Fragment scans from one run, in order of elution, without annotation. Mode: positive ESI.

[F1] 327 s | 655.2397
VS (50-100%) at m/z 655.2393.
S (15-50%) at m/z 301.1805 / 523.1973 / 524.2106 / 536.2101 / 539.2295 / 540.2383 / 551.2267 / 552.2346 / 553.1996 / 568.2283 / 569.2347 / 570.2393.
M (4-15%) at m/z 541.2465.

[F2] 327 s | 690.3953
VS (50-100%) at m/z 359.1964.
S (15-50%) at m/z 218.1185 / 246.1134 / 360.1974 / 690.3978.
M (4-15%) at m/z 197.1236 / 219.1204 / 247.1148 / 301.1716 / 302.1710 / 347.2202 / 361.2141 / 445.2951 / 458.2686.

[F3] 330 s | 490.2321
VS (50-100%) at m/z 490.2325.
S (15-50%) at m/z 364.6746 / 365.1748.
M (4-15%) at m/z 281.1156 / 281.1390 / 295.9938 / 360.1887 / 365.6812 / 415.1787 / 442.1925 / 461.2349 / 461.3417 / 471.3307 / 488.4060.

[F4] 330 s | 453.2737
VS (50-100%) at m/z 453.2741.
S (15-50%) at m/z 194.0867 / 198.0524 / 424.2225.
M (4-15%) at m/z 119.0475 / 254.1130 / 278.1037 / 326.6817 / 341.1487 / 358.2083 / 373.1604 / 391.1829 / 419.2523 / 451.3109.

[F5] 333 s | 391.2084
VS (50-100%) at m/z 391.2099.
S (15-50%) at m/z 149.0262 / 279.1912 / 389.2260.
M (4-15%) at m/z 138.1285 / 249.1405 / 278.0210 / 280.1940 / 293.2083 / 294.0284 / 347.2282 / 349.1779 / 351.7027 / 381.7538.

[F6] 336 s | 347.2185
VS (50-100%) at m/z 347.2202.
S (15-50%) at m/z 345.2017.
M (4-15%) at m/z 129.0657 / 147.0299 / 173.0667 / 177.1145 / 199.1089 / 207.1745 / 209.1099 / 231.1378 / 233.1849 / 288.2147 / 325.6540 / 327.2385.

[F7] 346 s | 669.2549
VS (50-100%) at m/z 669.2545.
S (15-50%) at m/z 568.2319.
M (4-15%) at m/z 523.2045 / 524.1944 / 524.2462 / 533.2189 / 536.1976 / 539.2278 / 540.2317 / 551.2282 / 553.2032 / 569.2328 / 625.2560.
W (0-4%) at m/z 666.3328.

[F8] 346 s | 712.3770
VS (50-100%) at m/z 712.3765.
S (15-50%) at m/z 484.2460 / 498.2585.
M (4-15%) at m/z 336.1922 / 349.2436 / 363.2147 / 365.1391 / 384.0361 / 385.1755 / 387.1940 / 440.8123 / 564.3214 / 565.3286 / 640.3713.

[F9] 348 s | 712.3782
VS (50-100%) at m/z 712.3777.
S (15-50%) at m/z 385.1753 / 484.2443 / 498.2513.
M (4-15%) at m/z 286.1083 / 287.1042 / 288.1506 / 339.2585 / 349.1953 / 371.2217 / 485.2456 / 614.4043 / 641.3463 / 672.6755.

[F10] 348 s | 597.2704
VS (50-100%) at m/z 597.2672.
S (15-50%) at m/z 509.2128 / 553.2468 / 582.2510 / 595.3630.
M (4-15%) at m/z 249.1628 / 472.8314 / 474.2086 / 491.4611 / 495.2357 / 554.2640 / 556.7842 / 568.2709 / 579.2868.

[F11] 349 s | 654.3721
VS (50-100%) at m/z 654.3715.
S (15-50%) at m/z 286.1029 / 350.2015 / 399.1889 / 498.2587.
M (4-15%) at m/z 233.1263 / 351.2051 / 378.1924 / 381.1833 / 400.1974 / 499.2572 / 506.3191 / 568.2361.
W (0-4%) at m/z 246.1109.

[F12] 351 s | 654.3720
VS (50-100%) at m/z 654.3718.
S (15-50%) at m/z 498.2546.
M (4-15%) at m/z 286.1067 / 350.2074 / 381.1776 / 399.1890 / 499.2545.
W (0-4%) at m/z 233.1284 / 253.1528 / 287.1094 / 337.2335 / 400.1897 / 506.3172 / 507.3214.

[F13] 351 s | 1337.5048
VS (50-100%) at m/z 669.2541.
S (15-50%) at m/z 670.2522 / 671.2622.
M (4-15%) at m/z 301.1319 / 302.1897 / 359.2413 / 384.1957 / 486.8607 / 507.2357 / 541.2546 / 657.5024 / 672.2532 / 1200.0626 / 1337.5144.

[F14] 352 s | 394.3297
VS (50-100%) at m/z 394.3302.
M (4-15%) at m/z 205.0654 / 267.1607 / 272.0759 / 304.1004 / 308.0056 / 317.2076 / 319.1886 / 345.9740 / 351.1824 / 352.1990 / 363.0916 / 383.1624 / 392.2176.

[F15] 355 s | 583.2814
VS (50-100%) at m/z 583.2807.
M (4-15%) at m/z 262.1324 / 289.2221 / 315.0983 / 402.1389 / 429.1847 / 432.1793 / 452.2189 / 485.3113 / 546.8808 / 551.3417 / 565.2620 / 566.2705 / 581.2742.

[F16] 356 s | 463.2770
VS (50-100%) at m/z 463.2749.
M (4-15%) at m/z 127.1417 / 177.1127 / 240.1101 / 247.2090 / 256.0742 / 315.2291 / 333.6541 / 347.1707 / 376.7533 / 398.6740 / 402.9056 / 453.7423 / 460.3097.

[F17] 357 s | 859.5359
VS (50-100%) at m/z 859.5372.
S (15-50%) at m/z 515.3217.
M (4-15%) at m/z 177.0058 / 248.1237 / 346.6742 / 371.1664 / 603.9404 / 614.3889 / 679.3987 / 693.8381 / 699.2012 / 730.9466 / 785.3789 / 800.8378.

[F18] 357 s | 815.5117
VS (50-100%) at m/z 815.5102.
M (4-15%) at m/z 301.2009 / 318.0839 / 473.3764 / 491.7033 / 497.1956 / 514.2436 / 541.0184 / 598.0999 / 623.3478 / 630.2771 / 695.9053 / 704.7698 / 794.8000.

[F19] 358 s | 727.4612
VS (50-100%) at m/z 727.4589.
S (15-50%) at m/z 635.9210.
M (4-15%) at m/z 171.0615 / 186.0908 / 217.1669 / 286.0975 / 357.0679 / 364.2191 / 377.2185 / 379.1782 / 551.2511 / 613.7823 / 712.5425 / 719.8343.

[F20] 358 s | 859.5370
VS (50-100%) at m/z 859.5380.
M (4-15%) at m/z 207.0972 / 249.1564 / 267.0928 / 403.1459 / 501.2963 / 515.3191 / 516.3376 / 549.2440 / 590.4924 / 742.9635 / 776.3474 / 817.5800 / 848.3450.

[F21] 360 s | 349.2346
VS (50-100%) at m/z 349.2354.
S (15-50%) at m/z 347.2205.
M (4-15%) at m/z 102.0448 / 233.1574 / 240.1751 / 256.1063 / 266.1469 / 301.2133 / 303.1801 / 318.2650 / 329.1688 / 341.2482 / 347.1390 / 347.1700.

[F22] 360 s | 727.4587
VS (50-100%) at m/z 727.4591.
S (15-50%) at m/z 286.1053 / 399.1894 / 498.2526.
M (4-15%) at m/z 86.0374 / 113.0595 / 268.1020 / 287.1145 / 371.7175 / 372.7312 / 400.1923 / 401.1620 / 499.2569 / 578.3400.

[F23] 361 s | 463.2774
VS (50-100%) at m/z 463.2773.
W (0-4%) at m/z 133.0826 / 152.0582 / 221.1469 / 232.1253 / 265.1608 / 298.1725 / 357.7605 / 387.2449 / 389.2145 / 459.1346 / 460.2720 / 460.7690 / 460.8071.

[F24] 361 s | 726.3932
VS (50-100%) at m/z 726.3893.
S (15-50%) at m/z 286.1061 / 350.2036 / 399.1881 / 498.2568.
M (4-15%) at m/z 251.1287 / 287.1091 / 381.1772 / 400.1902 / 499.2617 / 500.2663 / 578.3370 / 579.3450 / 723.5132.

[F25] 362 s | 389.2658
VS (50-100%) at m/z 389.2657.
S (15-50%) at m/z 387.2177.
M (4-15%) at m/z 207.1046 / 212.1979 / 249.1124 / 266.1503 / 269.1492 / 269.7699 / 318.1373 / 332.1329 / 339.3207 / 346.1039 / 373.1618 / 387.3624.

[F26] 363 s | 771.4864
VS (50-100%) at m/z 771.4877.
W (0-4%) at m/z 315.1659 / 405.1505 / 407.3087 / 410.2664 / 419.2282 / 455.6952 / 461.0002 / 479.2582 / 508.2496 / 635.1487 / 715.8513 / 729.3014 / 767.5405.

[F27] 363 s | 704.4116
VS (50-100%) at m/z 359.1965.
S (15-50%) at m/z 218.1183 / 219.1219 / 246.1124 / 360.2007 / 704.4142.
M (4-15%) at m/z 212.8565 / 247.1157 / 337.2305 / 343.1796 / 359.9510 / 361.1945 / 459.3027 / 537.5800.

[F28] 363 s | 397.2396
VS (50-100%) at m/z 397.2351.
S (15-50%) at m/z 394.7278.
M (4-15%) at m/z 152.0656 / 165.0920 / 166.0924 / 177.1198 / 283.2356 / 283.3294 / 296.0215 / 312.3666 / 312.8769 / 319.2006 / 337.2102 / 394.2303.

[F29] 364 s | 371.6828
VS (50-100%) at m/z 371.6823.
S (15-50%) at m/z 258.1123 / 338.2715.
M (4-15%) at m/z 98.0988 / 131.9442 / 205.0429 / 228.1579 / 279.0075 / 301.1838 / 313.0846 / 336.3393 / 350.9156 / 354.3654 / 369.2029.

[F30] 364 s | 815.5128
VS (50-100%) at m/z 815.5115.
W (0-4%) at m/z 105.0115 / 133.0827 / 184.1055 / 407.2357 / 432.2537 / 522.9545 / 641.1207 / 686.3087 / 752.3173 / 772.8839 / 812.5699 / 813.0759 / 813.5900.

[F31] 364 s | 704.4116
VS (50-100%) at m/z 359.1968.
S (15-50%) at m/z 218.1173 / 246.1129 / 360.1993 / 704.4100.
M (4-15%) at m/z 219.1193 / 247.1162 / 361.2030 / 459.3161.
W (0-4%) at m/z 230.9288 / 247.2039 / 292.2390 / 353.2231 / 701.3846.

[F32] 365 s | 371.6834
VS (50-100%) at m/z 371.6831.
S (15-50%) at m/z 369.2053.
M (4-15%) at m/z 96.0202 / 127.0744 / 210.1181 / 258.0815 / 258.1149 / 285.1072 / 287.1111 / 295.1109 / 303.1216 / 323.6631 / 341.2147 / 350.1438.

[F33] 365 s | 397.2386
VS (50-100%) at m/z 397.2355.
M (4-15%) at m/z 105.0767 / 109.1053 / 133.0900 / 156.0351 / 208.9513 / 241.9981 / 297.8937 / 333.6504 / 351.6686 / 372.1124 / 394.3461 / 394.7306 / 395.3059.

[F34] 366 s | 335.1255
VS (50-100%) at m/z 335.1262.
M (4-15%) at m/z 105.0727 / 141.0960 / 189.1194 / 221.1119 / 235.1155 / 255.2119 / 278.2132 / 287.2859 / 294.9264 / 301.0108 / 313.1547 / 317.9311 / 320.2990.

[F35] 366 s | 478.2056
VS (50-100%) at m/z 478.2028.
S (15-50%) at m/z 287.1638 / 460.1916.
M (4-15%) at m/z 171.0744 / 202.1184 / 210.9933 / 318.1162 / 373.0845 / 374.6855 / 378.9470 / 409.1701 / 441.7563 / 446.1558 / 469.2583.

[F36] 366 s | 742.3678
VS (50-100%) at m/z 742.3624.
S (15-50%) at m/z 514.2204 / 740.4020.
M (4-15%) at m/z 131.0903 / 142.9366 / 149.1004 / 229.0273 / 269.1521 / 369.2003 / 485.0921 / 579.7316 / 594.3154 / 596.3290 / 601.3506.

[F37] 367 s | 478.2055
VS (50-100%) at m/z 478.2050.
S (15-50%) at m/z 460.1941.
M (4-15%) at m/z 199.0622 / 207.0055 / 219.1013 / 267.1220 / 308.3623 / 344.6503 / 371.6832 / 375.1985 / 441.2656 / 461.2045 / 475.3547 / 476.2798.

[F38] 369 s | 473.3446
VS (50-100%) at m/z 473.3434.
M (4-15%) at m/z 115.0533 / 124.9543 / 157.0488 / 162.0567 / 181.0189 / 295.1523 / 321.1976 / 349.2659 / 417.6629 / 429.2677 / 433.1734 / 441.2762 / 471.3220.

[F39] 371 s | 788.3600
VS (50-100%) at m/z 788.3674.
S (15-50%) at m/z 287.1049 / 288.1171 / 315.0992 / 333.1133 / 334.1177 / 496.2090 / 514.2289 / 515.2191 / 726.3913 / 742.3493.
M (4-15%) at m/z 316.1030 / 670.2916 / 671.3212.

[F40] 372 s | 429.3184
VS (50-100%) at m/z 429.3205.
S (15-50%) at m/z 371.6829 / 372.1832.
M (4-15%) at m/z 142.0815 / 182.7826 / 219.1250 / 233.1212 / 270.1494 / 273.1609 / 290.1068 / 388.0014 / 397.2375 / 405.2108 / 426.2300.

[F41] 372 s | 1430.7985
VS (50-100%) at m/z 726.3923.
S (15-50%) at m/z 727.3968.
M (4-15%) at m/z 728.4031.

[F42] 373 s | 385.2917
VS (50-100%) at m/z 385.2936.
M (4-15%) at m/z 167.0352 / 172.1071 / 202.1378 / 251.1267 / 252.1216 / 278.1041 / 279.1646 / 295.1730 / 311.2159 / 336.2106 / 346.1634 / 359.9966 / 364.1815.

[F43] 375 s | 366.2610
VS (50-100%) at m/z 366.2598.
S (15-50%) at m/z 278.1472 / 312.7501.
M (4-15%) at m/z 105.0708 / 153.1006 / 178.1357 / 188.0346 / 224.1234 / 236.1301 / 239.1153 / 252.2764 / 277.1434 / 363.6953 / 364.2061.

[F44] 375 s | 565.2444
VS (50-100%) at m/z 565.2446.
S (15-50%) at m/z 264.2687 / 519.2343 / 521.2202 / 536.2402 / 550.2208 / 550.5184.
M (4-15%) at m/z 252.2741 / 493.2162 / 522.2206 / 523.2322 / 532.5110 / 537.2450 / 551.2295.

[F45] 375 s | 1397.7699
VS (50-100%) at m/z 726.3930.
S (15-50%) at m/z 694.3678 / 727.3940.
M (4-15%) at m/z 695.3693 / 696.3693 / 728.4007.

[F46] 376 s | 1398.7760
VS (50-100%) at m/z 726.3927 / 727.3970.
S (15-50%) at m/z 694.3651 / 695.3689.
M (4-15%) at m/z 696.3693 / 728.3946.
W (0-4%) at m/z 630.0225.

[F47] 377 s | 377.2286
VS (50-100%) at m/z 355.6688.
S (15-50%) at m/z 266.1024 / 310.1087 / 356.1727 / 357.1684 / 357.6652 / 375.2137 / 375.2534 / 377.2306.
M (4-15%) at m/z 146.0805 / 223.0727 / 284.1272 / 302.1724 / 350.7664.

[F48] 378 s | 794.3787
VS (50-100%) at m/z 726.3910.
S (15-50%) at m/z 498.2542 / 578.3506 / 727.3951 / 728.4060 / 729.3988.
M (4-15%) at m/z 133.0943 / 282.2749 / 286.1057 / 350.1975 / 355.2387 / 615.6031 / 748.3773 / 790.3768.

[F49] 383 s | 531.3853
VS (50-100%) at m/z 531.3868.
M (4-15%) at m/z 93.0692 / 133.0862 / 153.0069 / 307.2315 / 371.6832 / 372.1909 / 379.6712 / 389.7435 / 414.1736 / 458.2178 / 489.8822 / 489.9395 / 529.3767.

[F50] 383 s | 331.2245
VS (50-100%) at m/z 331.2233.
S (15-50%) at m/z 328.6993.
M (4-15%) at m/z 88.0054 / 124.1234 / 135.0809 / 157.1235 / 173.1215 / 184.8818 / 203.1802 / 214.9201 / 221.1504 / 239.2399 / 240.2737 / 321.1617.

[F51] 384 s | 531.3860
VS (50-100%) at m/z 531.3842.
M (4-15%) at m/z 209.1184 / 251.1016 / 371.6798 / 403.2306 / 409.0536.
W (0-4%) at m/z 74.0818 / 122.0391 / 194.0840 / 258.1137 / 335.1320 / 359.1999 / 373.6693 / 529.7863.

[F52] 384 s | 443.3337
VS (50-100%) at m/z 443.3302.
M (4-15%) at m/z 133.0818 / 160.0788 / 184.1060 / 247.2092 / 272.9238 / 291.2272 / 315.1823 / 317.1901 / 333.1556 / 384.1334 / 441.2650 / 441.3177 / 441.7583.

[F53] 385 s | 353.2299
VS (50-100%) at m/z 251.1238.
S (15-50%) at m/z 126.0258 / 353.2285.
M (4-15%) at m/z 179.1036 / 194.8971 / 195.0944 / 208.0833 / 240.1255 / 252.1245 / 253.1271 / 279.1609 / 335.2184 / 350.7080 / 351.2494.

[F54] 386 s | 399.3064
VS (50-100%) at m/z 399.3079.
S (15-50%) at m/z 271.1514 / 331.2308.
M (4-15%) at m/z 119.0852 / 263.1259 / 272.1514 / 285.0502 / 297.1282 / 298.0656 / 309.2048 / 355.6662 / 371.6800 / 372.1788 / 397.2883.

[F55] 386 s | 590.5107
VS (50-100%) at m/z 590.5090.
S (15-50%) at m/z 101.8920 / 123.1121 / 133.0815 / 155.0868 / 181.0187 / 263.1259 / 263.1678 / 271.0624 / 307.2298 / 337.2666 / 424.7184 / 456.6766 / 573.3957.

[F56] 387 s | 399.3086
VS (50-100%) at m/z 399.3087.
S (15-50%) at m/z 331.2260.
M (4-15%) at m/z 85.0984 / 121.0669 / 165.0945 / 171.0719 / 220.1364 / 319.2029 / 332.2256 / 340.9135 / 355.1786 / 371.2148 / 388.4401 / 397.2584.

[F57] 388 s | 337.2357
VS (50-100%) at m/z 335.2195 / 337.2327.
S (15-50%) at m/z 268.1344.
M (4-15%) at m/z 107.0867 / 154.9928 / 207.1025 / 260.1031 / 263.7689 / 268.1051 / 270.9151 / 299.2834 / 301.2147 / 319.1497 / 319.2186.

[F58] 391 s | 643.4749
VS (50-100%) at m/z 643.4759.
M (4-15%) at m/z 332.2217 / 481.4171 / 640.4092 / 641.2586.
W (0-4%) at m/z 249.2033 / 331.2271 / 384.2388 / 466.9331 / 496.2063 / 568.2255 / 569.2286 / 613.2397 / 639.3934.

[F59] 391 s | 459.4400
VS (50-100%) at m/z 330.2265.
S (15-50%) at m/z 315.1798 / 330.6797 / 330.7242 / 331.2279 / 332.2379 / 339.2332 / 342.9008 / 368.2831 / 379.1679 / 388.3990 / 393.3904 / 400.4445 / 441.3178.

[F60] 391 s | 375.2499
VS (50-100%) at m/z 375.2500.
S (15-50%) at m/z 355.6670 / 372.6872 / 373.2270.
M (4-15%) at m/z 149.1418 / 156.0327 / 197.1180 / 238.1404 / 248.1518 / 280.1254 / 307.2272 / 359.2072 / 372.1894 / 373.6789.

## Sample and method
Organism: Cyanobacteria
Instrument: maXis
Preparation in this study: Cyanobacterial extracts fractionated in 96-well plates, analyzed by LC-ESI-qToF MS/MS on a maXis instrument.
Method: LC-ESI-qToF MS/MS, maXis
Study: Cyanobacteria
